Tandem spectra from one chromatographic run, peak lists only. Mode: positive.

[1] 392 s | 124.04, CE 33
67.83 ; intensité 56 | 94.94 ; intensité 26 | 106.86 ; intensité 999 | 124.05 ; intensité 463

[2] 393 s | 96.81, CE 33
95.91 ; intensité 417 | 96.92 ; intensité 999

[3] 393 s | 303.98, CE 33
111.03 ; intensité 23 | 199.16 ; intensité 209 | 271.02 ; intensité 12 | 271.97 ; intensité 18 | 285.01 ; intensité 17 | 286.84 ; intensité 999

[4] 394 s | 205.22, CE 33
135.09 ; intensité 17 | 148.92 ; intensité 153 | 159.01 ; intensité 38 | 169.02 ; intensité 88 | 170.12 ; intensité 227 | 172.07 ; intensité 17 | 173.97 ; intensité 66 | 186.05 ; intensité 438
187.06 ; intensité 999 | 188.04 ; intensité 71

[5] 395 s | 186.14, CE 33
109.92 ; intensité 197 | 139.15 ; intensité 88 | 151.00 ; intensité 89 | 153.75 ; intensité 999 | 157.01 ; intensité 73 | 166.98 ; intensité 512 | 168.01 ; intensité 608 | 168.89 ; intensité 911
169.88 ; intensité 150 | 171.85 ; intensité 174

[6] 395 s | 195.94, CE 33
163.14 ; intensité 74 | 163.83 ; intensité 999 | 177.17 ; intensité 17 | 178.07 ; intensité 13 | 179.09 ; intensité 14 | 181.28 ; intensité 13 | 181.95 ; intensité 38

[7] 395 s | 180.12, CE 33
131.96 ; intensité 119 | 133.03 ; intensité 627 | 134.07 ; intensité 658 | 135.06 ; intensité 194 | 146.93 ; intensité 31 | 150.88 ; intensité 49 | 152.06 ; intensité 25 | 161.02 ; intensité 83
162.10 ; intensité 110 | 162.96 ; intensité 999

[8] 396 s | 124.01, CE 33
56.93 ; intensité 11 | 67.91 ; intensité 53 | 95.01 ; intensité 22 | 106.94 ; intensité 999 | 123.96 ; intensité 588

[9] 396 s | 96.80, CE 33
95.91 ; intensité 481 | 97.03 ; intensité 999

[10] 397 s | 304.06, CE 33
110.98 ; intensité 24 | 199.09 ; intensité 234 | 271.03 ; intensité 13 | 272.02 ; intensité 19 | 286.22 ; intensité 215 | 286.96 ; intensité 999

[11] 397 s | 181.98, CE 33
133.05 ; intensité 472 | 134.06 ; intensité 999 | 135.02 ; intensité 404 | 136.08 ; intensité 50 | 148.86 ; intensité 63 | 149.95 ; intensité 75 | 161.97 ; intensité 26 | 162.94 ; intensité 70
163.90 ; intensité 61 | 164.92 ; intensité 27

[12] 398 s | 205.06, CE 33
148.97 ; intensité 162 | 158.99 ; intensité 47 | 169.04 ; intensité 91 | 170.13 ; intensité 197 | 171.93 ; intensité 21 | 174.06 ; intensité 32 | 177.10 ; intensité 19 | 186.06 ; intensité 596
187.02 ; intensité 999 | 188.06 ; intensité 73

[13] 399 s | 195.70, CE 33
163.14 ; intensité 112 | 163.98 ; intensité 999 | 177.04 ; intensité 21 | 178.02 ; intensité 17 | 179.03 ; intensité 11 | 181.68 ; intensité 58

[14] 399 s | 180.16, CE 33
132.09 ; intensité 125 | 132.99 ; intensité 668 | 133.98 ; intensité 741 | 135.00 ; intensité 197 | 146.89 ; intensité 41 | 148.00 ; intensité 35 | 151.12 ; intensité 43 | 160.86 ; intensité 78
161.98 ; intensité 89 | 163.06 ; intensité 999

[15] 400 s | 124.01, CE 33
67.80 ; intensité 57 | 80.87 ; intensité 10 | 94.95 ; intensité 29 | 106.96 ; intensité 999 | 123.92 ; intensité 572

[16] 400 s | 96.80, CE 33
95.81 ; intensité 400 | 96.88 ; intensité 999

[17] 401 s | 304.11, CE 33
111.03 ; intensité 18 | 199.01 ; intensité 190 | 272.01 ; intensité 12 | 285.40 ; intensité 23 | 286.84 ; intensité 999

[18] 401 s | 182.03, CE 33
133.00 ; intensité 502 | 133.96 ; intensité 999 | 134.92 ; intensité 406 | 135.96 ; intensité 56 | 148.92 ; intensité 58 | 150.03 ; intensité 64 | 161.96 ; intensité 34 | 163.00 ; intensité 79
163.93 ; intensité 75 | 164.98 ; intensité 31

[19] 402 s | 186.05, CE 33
109.85 ; intensité 273 | 139.14 ; intensité 139 | 153.06 ; intensité 116 | 153.76 ; intensité 764 | 157.03 ; intensité 135 | 167.08 ; intensité 768 | 168.04 ; intensité 789 | 168.95 ; intensité 999
169.95 ; intensité 346 | 171.96 ; intensité 131

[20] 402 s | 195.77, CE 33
162.94 ; intensité 90 | 163.91 ; intensité 999 | 177.10 ; intensité 30 | 178.11 ; intensité 24 | 179.07 ; intensité 14 | 181.32 ; intensité 20 | 181.96 ; intensité 29

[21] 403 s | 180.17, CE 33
132.31 ; intensité 142 | 133.02 ; intensité 745 | 133.99 ; intensité 874 | 135.04 ; intensité 219 | 146.92 ; intensité 44 | 148.03 ; intensité 26 | 151.09 ; intensité 39 | 160.98 ; intensité 79
162.08 ; intensité 140 | 163.05 ; intensité 999

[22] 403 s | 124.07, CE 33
56.92 ; intensité 11 | 67.89 ; intensité 54 | 95.02 ; intensité 18 | 105.99 ; intensité 47 | 106.95 ; intensité 999 | 123.97 ; intensité 493

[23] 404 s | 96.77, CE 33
78.83 ; intensité 13 | 97.00 ; intensité 999

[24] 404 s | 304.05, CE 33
111.05 ; intensité 25 | 198.49 ; intensité 20 | 199.12 ; intensité 169 | 285.23 ; intensité 21 | 285.85 ; intensité 21 | 286.80 ; intensité 999

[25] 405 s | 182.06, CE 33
133.08 ; intensité 478 | 134.05 ; intensité 999 | 135.03 ; intensité 405 | 136.13 ; intensité 54 | 148.83 ; intensité 65 | 149.96 ; intensité 55 | 161.98 ; intensité 33 | 162.99 ; intensité 68
163.95 ; intensité 94 | 165.03 ; intensité 44

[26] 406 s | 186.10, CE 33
94.90 ; intensité 125 | 109.99 ; intensité 245 | 139.03 ; intensité 124 | 151.06 ; intensité 123 | 153.94 ; intensité 557 | 157.08 ; intensité 119 | 166.95 ; intensité 601 | 168.03 ; intensité 696
168.93 ; intensité 999 | 169.84 ; intensité 340

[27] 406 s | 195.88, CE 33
162.87 ; intensité 84 | 163.78 ; intensité 999 | 177.07 ; intensité 33 | 178.03 ; intensité 31 | 179.08 ; intensité 21 | 181.25 ; intensité 19 | 181.95 ; intensité 37

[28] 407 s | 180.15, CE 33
131.99 ; intensité 140 | 133.04 ; intensité 871 | 134.05 ; intensité 999 | 135.08 ; intensité 255 | 146.92 ; intensité 47 | 151.01 ; intensité 61 | 160.90 ; intensité 83 | 161.95 ; intensité 108
163.03 ; intensité 977 | 180.14 ; intensité 30

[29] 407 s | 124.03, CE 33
56.98 ; intensité 13 | 67.90 ; intensité 52 | 78.83 ; intensité 13 | 94.99 ; intensité 18 | 106.04 ; intensité 35 | 107.01 ; intensité 999 | 123.88 ; intensité 592

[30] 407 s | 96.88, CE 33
68.91 ; intensité 6 | 78.87 ; intensité 26 | 96.90 ; intensité 999

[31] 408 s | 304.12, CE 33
111.07 ; intensité 18 | 199.12 ; intensité 217 | 285.82 ; intensité 60 | 286.98 ; intensité 999

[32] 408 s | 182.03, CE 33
132.98 ; intensité 464 | 133.99 ; intensité 999 | 135.03 ; intensité 416 | 136.00 ; intensité 57 | 148.85 ; intensité 58 | 149.94 ; intensité 25 | 161.97 ; intensité 35 | 163.04 ; intensité 57
164.00 ; intensité 90 | 164.99 ; intensité 37

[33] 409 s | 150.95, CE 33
107.06 ; intensité 56 | 109.07 ; intensité 45 | 121.92 ; intensité 178 | 122.99 ; intensité 999 | 123.96 ; intensité 85 | 130.88 ; intensité 41 | 131.87 ; intensité 361 | 132.86 ; intensité 490
133.98 ; intensité 39 | 151.06 ; intensité 373

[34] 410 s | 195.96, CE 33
149.04 ; intensité 14 | 163.17 ; intensité 192 | 163.93 ; intensité 999 | 167.09 ; intensité 13 | 177.01 ; intensité 50 | 178.01 ; intensité 48 | 179.10 ; intensité 38 | 181.70 ; intensité 60

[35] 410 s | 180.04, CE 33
132.01 ; intensité 134 | 133.07 ; intensité 609 | 134.11 ; intensité 550 | 135.07 ; intensité 188 | 146.87 ; intensité 58 | 150.95 ; intensité 78 | 151.95 ; intensité 28 | 160.96 ; intensité 115
161.99 ; intensité 115 | 163.07 ; intensité 999

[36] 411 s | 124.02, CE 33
56.84 ; intensité 14 | 67.89 ; intensité 54 | 78.93 ; intensité 16 | 94.81 ; intensité 28 | 106.00 ; intensité 47 | 107.00 ; intensité 999 | 123.85 ; intensité 621

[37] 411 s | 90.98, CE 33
61.77 ; intensité 34 | 62.94 ; intensité 12 | 72.89 ; intensité 55 | 90.92 ; intensité 999

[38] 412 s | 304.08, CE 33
111.07 ; intensité 18 | 199.15 ; intensité 180 | 285.58 ; intensité 34 | 286.87 ; intensité 999

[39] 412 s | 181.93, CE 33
133.02 ; intensité 502 | 134.05 ; intensité 999 | 135.08 ; intensité 396 | 136.07 ; intensité 52 | 148.85 ; intensité 38 | 160.93 ; intensité 19 | 161.95 ; intensité 26 | 163.04 ; intensité 53
163.97 ; intensité 112 | 164.99 ; intensité 32

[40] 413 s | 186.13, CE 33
94.93 ; intensité 142 | 110.00 ; intensité 293 | 139.05 ; intensité 121 | 151.15 ; intensité 82 | 154.02 ; intensité 140 | 157.15 ; intensité 117 | 167.01 ; intensité 623 | 167.95 ; intensité 587
168.98 ; intensité 999 | 170.04 ; intensité 472

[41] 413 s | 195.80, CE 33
134.19 ; intensité 13 | 149.04 ; intensité 19 | 150.08 ; intensité 12 | 163.02 ; intensité 317 | 163.88 ; intensité 999 | 166.98 ; intensité 20 | 177.02 ; intensité 108 | 177.98 ; intensité 98
178.93 ; intensité 48 | 181.82 ; intensité 48

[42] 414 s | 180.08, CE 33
132.02 ; intensité 147 | 132.87 ; intensité 772 | 133.93 ; intensité 762 | 135.02 ; intensité 212 | 146.93 ; intensité 54 | 151.03 ; intensité 56 | 161.03 ; intensité 92 | 162.14 ; intensité 194
163.09 ; intensité 999 | 180.11 ; intensité 40

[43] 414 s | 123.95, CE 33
56.86 ; intensité 13 | 67.90 ; intensité 58 | 78.81 ; intensité 13 | 94.90 ; intensité 26 | 105.94 ; intensité 35 | 106.85 ; intensité 999 | 123.94 ; intensité 535

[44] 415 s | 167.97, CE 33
120.89 ; intensité 340 | 121.98 ; intensité 240 | 122.92 ; intensité 65 | 134.88 ; intensité 109 | 138.93 ; intensité 112 | 139.88 ; intensité 138 | 148.95 ; intensité 332 | 149.92 ; intensité 999
151.14 ; intensité 544 | 168.03 ; intensité 48

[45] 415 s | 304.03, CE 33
111.03 ; intensité 41 | 199.17 ; intensité 299 | 285.18 ; intensité 35 | 286.47 ; intensité 506 | 287.13 ; intensité 999

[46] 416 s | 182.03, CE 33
133.02 ; intensité 522 | 134.04 ; intensité 999 | 135.07 ; intensité 392 | 136.01 ; intensité 59 | 148.94 ; intensité 17 | 160.93 ; intensité 21 | 161.92 ; intensité 31 | 162.96 ; intensité 62
163.91 ; intensité 129 | 164.90 ; intensité 45

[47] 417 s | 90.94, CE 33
60.98 ; intensité 12 | 72.81 ; intensité 108 | 90.91 ; intensité 999

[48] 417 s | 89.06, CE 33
60.89 ; intensité 176 | 88.91 ; intensité 999

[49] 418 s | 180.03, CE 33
123.10 ; intensité 39 | 132.09 ; intensité 112 | 133.10 ; intensité 594 | 134.06 ; intensité 549 | 135.14 ; intensité 171 | 146.76 ; intensité 40 | 151.09 ; intensité 50 | 161.02 ; intensité 96
161.94 ; intensité 127 | 163.00 ; intensité 999

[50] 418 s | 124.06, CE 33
56.82 ; intensité 16 | 67.90 ; intensité 49 | 78.87 ; intensité 15 | 80.93 ; intensité 12 | 94.96 ; intensité 19 | 105.14 ; intensité 12 | 106.90 ; intensité 999 | 123.92 ; intensité 588

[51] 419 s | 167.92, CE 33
120.89 ; intensité 361 | 121.98 ; intensité 285 | 123.00 ; intensité 64 | 135.09 ; intensité 62 | 139.04 ; intensité 121 | 140.10 ; intensité 121 | 149.11 ; intensité 505 | 149.94 ; intensité 999
150.99 ; intensité 567 | 167.99 ; intensité 50

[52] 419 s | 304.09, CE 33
111.05 ; intensité 24 | 198.97 ; intensité 215 | 285.09 ; intensité 18 | 286.17 ; intensité 119 | 286.84 ; intensité 999

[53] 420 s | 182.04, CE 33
133.01 ; intensité 443 | 133.99 ; intensité 999 | 134.92 ; intensité 355 | 136.07 ; intensité 58 | 160.89 ; intensité 20 | 162.01 ; intensité 32 | 162.91 ; intensité 57 | 163.83 ; intensité 151
165.01 ; intensité 35 | 180.13 ; intensité 14

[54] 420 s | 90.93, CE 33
60.96 ; intensité 12 | 61.94 ; intensité 23 | 72.87 ; intensité 118 | 90.89 ; intensité 999

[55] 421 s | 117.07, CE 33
60.91 ; intensité 215 | 73.87 ; intensité 43 | 83.86 ; intensité 999 | 84.81 ; intensité 159 | 87.86 ; intensité 80 | 88.86 ; intensité 50 | 97.96 ; intensité 87 | 98.86 ; intensité 290
99.98 ; intensité 64 | 117.12 ; intensité 630

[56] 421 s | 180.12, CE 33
123.06 ; intensité 31 | 132.01 ; intensité 103 | 132.93 ; intensité 791 | 134.00 ; intensité 901 | 135.04 ; intensité 253 | 151.07 ; intensité 52 | 152.09 ; intensité 36 | 161.09 ; intensité 106
162.17 ; intensité 240 | 163.10 ; intensité 999

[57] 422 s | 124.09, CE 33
56.96 ; intensité 12 | 67.91 ; intensité 59 | 78.83 ; intensité 26 | 81.08 ; intensité 11 | 94.91 ; intensité 28 | 106.30 ; intensité 66 | 106.98 ; intensité 999 | 123.96 ; intensité 565

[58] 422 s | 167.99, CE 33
121.01 ; intensité 328 | 121.99 ; intensité 222 | 123.04 ; intensité 58 | 131.90 ; intensité 38 | 138.93 ; intensité 105 | 140.04 ; intensité 118 | 149.03 ; intensité 330 | 149.96 ; intensité 999
150.99 ; intensité 565 | 168.01 ; intensité 42

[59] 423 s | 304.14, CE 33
110.97 ; intensité 19 | 199.11 ; intensité 169 | 285.15 ; intensité 17 | 286.85 ; intensité 999

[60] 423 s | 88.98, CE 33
60.90 ; intensité 180 | 70.90 ; intensité 9 | 88.93 ; intensité 999

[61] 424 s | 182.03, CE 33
104.95 ; intensité 12 | 133.09 ; intensité 449 | 134.09 ; intensité 999 | 135.01 ; intensité 401 | 136.10 ; intensité 58 | 160.97 ; intensité 18 | 161.97 ; intensité 32 | 163.18 ; intensité 72
163.96 ; intensité 145 | 164.99 ; intensité 33

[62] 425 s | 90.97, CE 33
61.81 ; intensité 13 | 63.06 ; intensité 12 | 72.89 ; intensité 161 | 90.97 ; intensité 999

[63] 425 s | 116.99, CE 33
60.83 ; intensité 206 | 72.05 ; intensité 38 | 74.02 ; intensité 49 | 83.89 ; intensité 999 | 85.00 ; intensité 152 | 88.10 ; intensité 57 | 97.90 ; intensité 83 | 98.92 ; intensité 228
99.89 ; intensité 63 | 117.08 ; intensité 517

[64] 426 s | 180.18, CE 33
122.93 ; intensité 30 | 132.11 ; intensité 92 | 132.98 ; intensité 657 | 134.05 ; intensité 999 | 135.05 ; intensité 218 | 150.96 ; intensité 31 | 160.93 ; intensité 78 | 161.93 ; intensité 115
162.98 ; intensité 869 | 180.00 ; intensité 30

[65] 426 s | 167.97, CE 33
121.02 ; intensité 366 | 121.95 ; intensité 264 | 123.03 ; intensité 61 | 131.86 ; intensité 30 | 135.99 ; intensité 31 | 138.97 ; intensité 135 | 140.13 ; intensité 127 | 149.07 ; intensité 323
149.97 ; intensité 999 | 151.13 ; intensité 631

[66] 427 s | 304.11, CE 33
111.10 ; intensité 16 | 199.13 ; intensité 172 | 285.37 ; intensité 25 | 286.84 ; intensité 999

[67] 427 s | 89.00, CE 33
60.92 ; intensité 155 | 71.00 ; intensité 6 | 88.89 ; intensité 999

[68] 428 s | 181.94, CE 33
132.96 ; intensité 481 | 134.04 ; intensité 999 | 134.99 ; intensité 367 | 135.94 ; intensité 51 | 160.98 ; intensité 22 | 161.99 ; intensité 28 | 163.25 ; intensité 77 | 163.95 ; intensité 150
165.03 ; intensité 27

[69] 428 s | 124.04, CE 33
56.95 ; intensité 18 | 67.87 ; intensité 65 | 78.90 ; intensité 21 | 94.95 ; intensité 31 | 105.86 ; intensité 43 | 106.91 ; intensité 999 | 124.00 ; intensité 673

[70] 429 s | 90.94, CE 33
60.89 ; intensité 7 | 61.82 ; intensité 23 | 72.91 ; intensité 145 | 90.80 ; intensité 999

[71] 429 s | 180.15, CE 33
123.11 ; intensité 36 | 132.05 ; intensité 94 | 133.07 ; intensité 779 | 134.02 ; intensité 958 | 135.08 ; intensité 240 | 151.08 ; intensité 35 | 160.98 ; intensité 96 | 162.01 ; intensité 153
163.07 ; intensité 999 | 180.05 ; intensité 28

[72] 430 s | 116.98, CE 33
60.92 ; intensité 230 | 73.90 ; intensité 44 | 83.78 ; intensité 999 | 84.91 ; intensité 122 | 87.89 ; intensité 58 | 89.01 ; intensité 55 | 98.13 ; intensité 119 | 99.05 ; intensité 285
100.05 ; intensité 69 | 116.95 ; intensité 427

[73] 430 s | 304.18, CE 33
111.13 ; intensité 18 | 199.16 ; intensité 173 | 285.74 ; intensité 44 | 286.87 ; intensité 999

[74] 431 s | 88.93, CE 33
60.79 ; intensité 168 | 88.89 ; intensité 999

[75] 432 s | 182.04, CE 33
104.93 ; intensité 14 | 133.01 ; intensité 502 | 134.05 ; intensité 999 | 135.07 ; intensité 407 | 136.09 ; intensité 56 | 160.88 ; intensité 20 | 161.90 ; intensité 36 | 163.21 ; intensité 83
163.96 ; intensité 191 | 164.95 ; intensité 35

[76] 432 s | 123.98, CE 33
56.86 ; intensité 13 | 67.72 ; intensité 68 | 78.87 ; intensité 25 | 80.99 ; intensité 10 | 95.05 ; intensité 41 | 105.17 ; intensité 14 | 106.95 ; intensité 999 | 123.90 ; intensité 677

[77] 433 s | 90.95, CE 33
60.82 ; intensité 16 | 61.97 ; intensité 18 | 72.77 ; intensité 151 | 90.95 ; intensité 999

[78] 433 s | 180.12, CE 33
122.99 ; intensité 37 | 132.03 ; intensité 87 | 133.00 ; intensité 625 | 134.04 ; intensité 764 | 135.16 ; intensité 227 | 151.13 ; intensité 47 | 160.92 ; intensité 121 | 161.82 ; intensité 140
162.99 ; intensité 999 | 180.15 ; intensité 30

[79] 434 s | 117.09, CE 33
60.88 ; intensité 246 | 73.96 ; intensité 52 | 83.95 ; intensité 999 | 84.90 ; intensité 112 | 87.95 ; intensité 83 | 88.98 ; intensité 52 | 97.93 ; intensité 89 | 98.84 ; intensité 308
99.96 ; intensité 93 | 116.95 ; intensité 525

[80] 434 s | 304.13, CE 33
111.11 ; intensité 26 | 198.67 ; intensité 34 | 199.28 ; intensité 181 | 285.50 ; intensité 32 | 286.33 ; intensité 259 | 287.10 ; intensité 999

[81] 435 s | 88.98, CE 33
60.82 ; intensité 171 | 70.88 ; intensité 10 | 88.96 ; intensité 999

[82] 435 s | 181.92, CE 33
133.03 ; intensité 550 | 133.98 ; intensité 999 | 135.03 ; intensité 384 | 136.03 ; intensité 44 | 161.00 ; intensité 17 | 161.94 ; intensité 33 | 163.05 ; intensité 72 | 164.01 ; intensité 213
165.10 ; intensité 31 | 180.21 ; intensité 11

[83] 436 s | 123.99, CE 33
67.95 ; intensité 52 | 78.90 ; intensité 34 | 94.88 ; intensité 29 | 105.90 ; intensité 51 | 106.84 ; intensité 999 | 123.98 ; intensité 520

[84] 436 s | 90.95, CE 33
61.07 ; intensité 13 | 61.96 ; intensité 10 | 72.91 ; intensité 142 | 90.87 ; intensité 999

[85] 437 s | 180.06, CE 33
122.98 ; intensité 40 | 131.96 ; intensité 121 | 133.01 ; intensité 791 | 134.02 ; intensité 859 | 135.09 ; intensité 247 | 150.97 ; intensité 56 | 160.95 ; intensité 143 | 161.98 ; intensité 177
163.01 ; intensité 999 | 180.01 ; intensité 42

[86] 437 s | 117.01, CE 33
61.00 ; intensité 194 | 69.97 ; intensité 51 | 73.90 ; intensité 49 | 83.84 ; intensité 999 | 84.77 ; intensité 121 | 87.85 ; intensité 100 | 97.90 ; intensité 92 | 99.00 ; intensité 319
99.95 ; intensité 73 | 117.02 ; intensité 417

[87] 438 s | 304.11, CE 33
110.95 ; intensité 15 | 199.06 ; intensité 178 | 285.22 ; intensité 15 | 285.87 ; intensité 14 | 286.84 ; intensité 999

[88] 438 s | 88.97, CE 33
60.85 ; intensité 194 | 70.92 ; intensité 5 | 88.85 ; intensité 999

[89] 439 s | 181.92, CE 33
133.01 ; intensité 510 | 134.04 ; intensité 999 | 135.06 ; intensité 410 | 136.00 ; intensité 56 | 161.00 ; intensité 19 | 161.90 ; intensité 29 | 163.01 ; intensité 58 | 163.91 ; intensité 185
164.93 ; intensité 34 | 180.16 ; intensité 11

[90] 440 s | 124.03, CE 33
56.78 ; intensité 15 | 67.85 ; intensité 60 | 78.86 ; intensité 19 | 94.82 ; intensité 26 | 105.90 ; intensité 37 | 106.84 ; intensité 999 | 123.96 ; intensité 566

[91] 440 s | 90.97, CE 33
60.81 ; intensité 18 | 61.92 ; intensité 18 | 72.87 ; intensité 153 | 90.87 ; intensité 999

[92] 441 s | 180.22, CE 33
123.09 ; intensité 25 | 132.17 ; intensité 87 | 132.99 ; intensité 683 | 134.04 ; intensité 999 | 135.07 ; intensité 239 | 151.00 ; intensité 32 | 160.93 ; intensité 77 | 161.99 ; intensité 112
163.10 ; intensité 765 | 180.06 ; intensité 26

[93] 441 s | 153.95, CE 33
94.96 ; intensité 30 | 106.84 ; intensité 51 | 108.98 ; intensité 52 | 120.95 ; intensité 22 | 124.91 ; intensité 62 | 125.98 ; intensité 25 | 135.18 ; intensité 288 | 135.85 ; intensité 999
137.05 ; intensité 44 | 153.91 ; intensité 26

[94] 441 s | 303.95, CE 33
111.00 ; intensité 29 | 199.02 ; intensité 245 | 286.07 ; intensité 100 | 286.82 ; intensité 999

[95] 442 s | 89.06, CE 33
60.77 ; intensité 188 | 88.98 ; intensité 999

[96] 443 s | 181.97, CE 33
133.03 ; intensité 488 | 134.05 ; intensité 999 | 134.97 ; intensité 392 | 136.00 ; intensité 44 | 160.82 ; intensité 17 | 161.90 ; intensité 32 | 162.94 ; intensité 53 | 163.83 ; intensité 197
165.04 ; intensité 25

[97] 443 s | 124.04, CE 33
67.93 ; intensité 55 | 78.94 ; intensité 26 | 94.92 ; intensité 17 | 105.94 ; intensité 38 | 106.88 ; intensité 999 | 123.94 ; intensité 468

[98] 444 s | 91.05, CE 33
60.85 ; intensité 13 | 61.87 ; intensité 17 | 72.93 ; intensité 199 | 90.80 ; intensité 999

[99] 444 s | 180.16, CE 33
123.13 ; intensité 28 | 131.98 ; intensité 75 | 133.03 ; intensité 763 | 133.94 ; intensité 999 | 134.97 ; intensité 217 | 150.98 ; intensité 37 | 152.07 ; intensité 22 | 161.06 ; intensité 84
162.14 ; intensité 151 | 163.12 ; intensité 885

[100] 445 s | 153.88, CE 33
93.02 ; intensité 18 | 94.86 ; intensité 27 | 106.87 ; intensité 53 | 108.97 ; intensité 50 | 125.06 ; intensité 37 | 125.99 ; intensité 28 | 135.17 ; intensité 323 | 135.85 ; intensité 999
137.01 ; intensité 36 | 153.93 ; intensité 43

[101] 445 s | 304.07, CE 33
110.82 ; intensité 22 | 198.96 ; intensité 165 | 285.93 ; intensité 106 | 286.88 ; intensité 999

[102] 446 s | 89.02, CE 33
60.92 ; intensité 184 | 88.87 ; intensité 999

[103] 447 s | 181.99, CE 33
104.99 ; intensité 12 | 132.96 ; intensité 495 | 134.00 ; intensité 999 | 135.04 ; intensité 408 | 136.09 ; intensité 59 | 160.83 ; intensité 24 | 161.91 ; intensité 32 | 163.24 ; intensité 80
163.93 ; intensité 191 | 164.92 ; intensité 34

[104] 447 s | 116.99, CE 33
60.98 ; intensité 232 | 69.91 ; intensité 52 | 73.94 ; intensité 76 | 83.83 ; intensité 999 | 84.84 ; intensité 125 | 87.92 ; intensité 70 | 97.98 ; intensité 110 | 98.96 ; intensité 250
99.92 ; intensité 96 | 117.13 ; intensité 498

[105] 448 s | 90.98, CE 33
61.06 ; intensité 7 | 61.91 ; intensité 13 | 72.87 ; intensité 124 | 90.83 ; intensité 999

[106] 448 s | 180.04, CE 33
123.05 ; intensité 41 | 132.09 ; intensité 137 | 133.03 ; intensité 507 | 134.08 ; intensité 512 | 134.99 ; intensité 155 | 150.94 ; intensité 54 | 160.94 ; intensité 106 | 162.03 ; intensité 155
163.12 ; intensité 999 | 180.05 ; intensité 28

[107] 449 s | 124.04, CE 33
56.93 ; intensité 12 | 67.96 ; intensité 53 | 78.93 ; intensité 23 | 80.93 ; intensité 10 | 95.04 ; intensité 28 | 107.00 ; intensité 999 | 123.98 ; intensité 533

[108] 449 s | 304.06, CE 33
111.07 ; intensité 20 | 199.06 ; intensité 181 | 285.81 ; intensité 68 | 286.89 ; intensité 999

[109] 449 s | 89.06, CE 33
60.95 ; intensité 186 | 88.91 ; intensité 999

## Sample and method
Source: Nicotiana tabacum
Strain: White Burley
Material: leaf
Method: LC-MS positive ion mode, Thermo LTQ
Data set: M-CMV infected Nicotiana tabacum
